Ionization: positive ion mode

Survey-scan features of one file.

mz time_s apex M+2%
391.665 134 4.6e3 -
375.178 134 4.3e3 -
517.493 134 3.7e3 -
452.141 134 3.7e3 -
380.163 134 3.6e3 -
375.671 134 3.5e3 -
257.125 134 3.5e3 -
452.684 134 3.3e3 -
384.385 134 3.2e3 -
259.104 134 3.0e3 -
729.688 134 2.9e3 -
300.122 134 1.0e4 -
449.677 134 9.9e3 -
441.693 134 4.6e3 -
269.106 134 4.2e3 -
789.335 134 3.9e3 -
457.733 134 3.1e3 -
491.657 134 3.0e3 -
405.508 135 1.7e4 -
600.796 135 6.6e3 -
485.360 135 4.4e3 -
600.546 135 4.3e3 -
640.809 135 3.5e3 -
618.750 135 1.7e4 -
661.239 135 1.7e4 -
607.759 135 1.5e4 -
613.771 135 1.4e4 -
599.776 135 1.3e4 -
629.747 135 7.3e3 -
427.543 135 5.9e3 -
703.730 135 4.0e3 -
471.218 135 3.2e3 -
602.783 135 3.2e3 -
664.246 135 1.1e4 -
424.699 135 3.8e3 -
420.256 135 3.2e3 -
405.512 136 1.8e4 -
480.261 136 1.8e4 -
403.877 136 1.6e4 -
536.801 136 1.2e4 -
605.310 136 1.1e4 -
391.430 136 6.8e3 -
303.159 136 6.4e3 -
597.321 136 5.5e3 -
624.284 136 5.1e3 -
616.297 136 4.2e3 -
416.526 136 3.7e3 -
436.745 136 3.1e3 -
461.251 136 1.6e4 -
576.252 136 1.0e4 -
554.268 136 6.8e3 -
570.234 136 5.0e3 -
143.081 136 4.2e3 -
327.596 136 3.8e3 -
277.107 136 3.7e3 -
320.078 136 3.6e3 -
177.952 136 2.8e3 -
229.152 136 3.6e3 -
418.261 136 3.0e3 -
495.731 137 1.4e4 -
470.230 137 1.2e4 -
715.832 137 1.2e4 -
309.694 137 1.0e4 -
330.824 137 1.0e4 -
312.172 137 8.4e3 -
373.722 137 7.9e3 -
487.320 137 6.7e3 -
726.822 137 6.6e3 -
704.840 137 6.4e3 -
451.265 137 6.2e3 -
502.251 137 5.2e3 -
432.716 137 4.1e3 -
299.099 137 3.0e3 -
482.877 137 2.9e3 -
263.138 137 2.9e3 -
405.200 137 2.9e3 -
766.299 137 2.8e3 -
506.720 137 2.8e3 -
484.883 137 6.8e3 -
487.750 137 5.2e3 -
434.902 137 3.4e3 -
514.705 137 3.3e3 -
555.792 137 5.1e3 -
271.920 137 3.5e3 -
419.884 137 3.5e3 -
370.862 137 2.8e3 -
308.194 138 2.1e4 -
446.261 138 1.6e4 -
359.657 138 1.2e4 -
543.952 138 9.3e3 -
327.166 138 4.6e3 -
615.380 138 3.7e3 -
427.902 138 1.3e4 -
641.349 138 4.3e3 -
282.907 138 2.9e3 -
235.106 138 2.9e3 -
239.149 138 9.2e3 -
680.363 138 9.2e3 -
392.705 138 7.8e3 -
392.957 138 5.9e3 -
